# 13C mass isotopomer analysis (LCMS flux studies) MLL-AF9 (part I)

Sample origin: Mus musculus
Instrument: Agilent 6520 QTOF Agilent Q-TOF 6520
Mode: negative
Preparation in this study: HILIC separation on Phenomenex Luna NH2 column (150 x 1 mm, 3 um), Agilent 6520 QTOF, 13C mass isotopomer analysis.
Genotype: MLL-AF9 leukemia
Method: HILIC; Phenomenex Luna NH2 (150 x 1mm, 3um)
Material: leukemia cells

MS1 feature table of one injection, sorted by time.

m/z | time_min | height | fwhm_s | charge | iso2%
886.549 | 28.26 | 1.3e3 | 43 | - | -
171.137 | 28.27 | 1.7e3 | 92 | - | -
525.102 | 28.27 | 1.6e3 | 10 | - | -
712.219 | 28.29 | 2.0e3 | 31 | - | -
700.499 | 28.31 | 3.9e3 | 120 | - | -
845.497 | 28.31 | 2.6e3 | 19 | - | -
860.462 | 28.32 | 2.2e3 | 32 | - | -
771.184 | 28.32 | 1.6e3 | 8 | - | -
330.976 | 28.32 | 1.3e3 | 28 | - | -
593.157 | 28.34 | 4.4e3 | 21 | 1 | -
846.492 | 28.34 | 3.4e3 | 33 | - | -
733.216 | 28.36 | 4.9e3 | 23 | 1 | 40
779.510 | 28.36 | 1.4e3 | 8 | - | -
808.510 | 28.37 | 1.6e3 | 24 | - | -
501.259 | 28.37 | 1.5e3 | 45 | - | -
457.247 | 28.37 | 1.3e3 | 24 | - | -
289.058 | 28.39 | 2.4e3 | 28 | - | -
719.204 | 28.41 | 2.4e3 | 4 | - | -
653.110 | 28.41 | 1.7e3 | 14 | - | -
777.532 | 28.42 | 1.5e3 | 11 | - | -
801.134 | 28.42 | 1.5e3 | 32 | - | -
603.228 | 28.42 | 1.3e3 | 18 | - | -
583.204 | 28.44 | 1.5e3 | 18 | - | -
808.516 | 28.44 | 1.3e3 | 15 | - | -
739.181 | 28.46 | 3.9e3 | 43 | 1 | -
662.224 | 28.46 | 3.2e3 | 25 | - | -
661.193 | 28.46 | 1.6e3 | 21 | - | -
359.119 | 28.46 | 1.3e3 | 19 | - | -
249.159 | 28.46 | 1.3e3 | 8 | - | -
742.181 | 28.47 | 1.4e3 | 18 | - | -
815.189 | 28.47 | 1.4e3 | 21 | 1 | 84
463.142 | 28.49 | 3.8e3 | 22 | 1 | -
778.546 | 28.52 | 1.7e3 | 21 | - | -
543.103 | 28.52 | 1.2e3 | 15 | - | -
825.547 | 28.54 | 4.7e3 | 32 | - | -
849.551 | 28.57 | 5.4e3 | 64 | - | -
793.184 | 28.57 | 3.0e3 | 24 | 1 | -
848.593 | 28.57 | 2.2e3 | 29 | - | -
750.535 | 28.57 | 1.3e3 | 12 | - | -
328.033 | 28.57 | 1.2e3 | 48 | - | -
907.139 | 28.59 | 4.5e3 | 37 | - | -
466.133 | 28.59 | 3.6e3 | 34 | 1 | -
697.478 | 28.59 | 2.0e3 | 9 | - | -
504.101 | 28.59 | 1.7e3 | 8 | - | -
851.560 | 28.59 | 1.4e3 | 40 | - | -
826.546 | 28.61 | 1.8e3 | 23 | - | -
971.218 | 28.61 | 1.6e3 | 9 | - | -
650.138 | 28.62 | 4.3e3 | 36 | - | -
909.141 | 28.62 | 4.1e3 | 30 | 1 | -
653.117 | 28.62 | 2.0e3 | 25 | - | -
371.241 | 28.62 | 1.8e3 | 21 | - | -
726.469 | 28.62 | 1.6e3 | 5 | - | -
873.581 | 28.62 | 1.4e3 | 44 | - | -
879.561 | 28.62 | 1.3e3 | 38 | 1 | -
459.018 | 28.62 | 1.3e3 | 51 | - | -
890.582 | 28.62 | 1.3e3 | 18 | - | -
776.550 | 28.64 | 5.0e3 | 80 | - | -
651.137 | 28.64 | 4.2e3 | 38 | - | -
861.223 | 28.64 | 3.5e3 | 20 | 1 | 84
850.554 | 28.64 | 3.5e3 | 59 | - | -
470.257 | 28.64 | 1.6e3 | 11 | - | -
580.079 | 28.66 | 3.3e3 | 82 | - | -
370.243 | 28.67 | 5.4e3 | 36 | - | -
747.518 | 28.67 | 4.2e3 | 106 | - | -
864.223 | 28.67 | 1.7e3 | 25 | 1 | -
823.561 | 28.67 | 1.5e3 | 22 | - | -
504.096 | 28.69 | 2.0e3 | 64 | 1 | -
777.545 | 28.69 | 1.8e3 | 30 | - | -
388.131 | 28.69 | 1.2e3 | 19 | - | -
593.131 | 28.71 | 1.8e3 | 60 | - | -
807.235 | 28.71 | 1.3e3 | 32 | - | -
649.136 | 28.72 | 5.9e3 | 36 | - | -
913.242 | 28.72 | 3.7e3 | 63 | - | -
908.141 | 28.72 | 3.4e3 | 37 | - | -
778.553 | 28.72 | 2.2e3 | 75 | - | -
567.212 | 28.72 | 1.9e3 | 43 | 1 | -
329.090 | 28.72 | 1.5e3 | 55 | - | -
619.146 | 28.72 | 1.4e3 | 18 | 1 | -
764.528 | 28.74 | 5.8e3 | 121 | - | -
652.138 | 28.74 | 2.2e3 | 38 | - | -
577.122 | 28.74 | 1.4e3 | 34 | - | -
281.249 | 28.74 | 1.3e3 | 5 | - | -
470.251 | 28.76 | 1.5e3 | 4 | - | -
666.188 | 28.77 | 2.9e3 | 24 | - | -
617.151 | 28.77 | 2.1e3 | 19 | - | -
931.490 | 28.77 | 1.7e3 | 37 | - | -
572.484 | 28.77 | 1.5e3 | 14 | - | -
447.223 | 28.77 | 1.5e3 | 57 | - | -
471.260 | 28.77 | 1.3e3 | 59 | - | -
331.102 | 28.79 | 1.9e3 | 64 | - | -
911.143 | 28.79 | 1.6e3 | 21 | - | -
582.076 | 28.81 | 1.9e3 | 86 | - | -
875.566 | 28.81 | 1.8e3 | 39 | - | -
257.926 | 28.81 | 1.6e3 | 8 | - | -
722.199 | 28.82 | 2.2e3 | 25 | - | -
689.494 | 28.82 | 1.8e3 | 42 | - | -
723.195 | 28.82 | 1.6e3 | 25 | - | -
719.217 | 28.84 | 5.1e3 | 29 | 1 | -
716.514 | 28.84 | 2.8e3 | 72 | - | -
667.178 | 28.84 | 2.4e3 | 28 | 1 | -
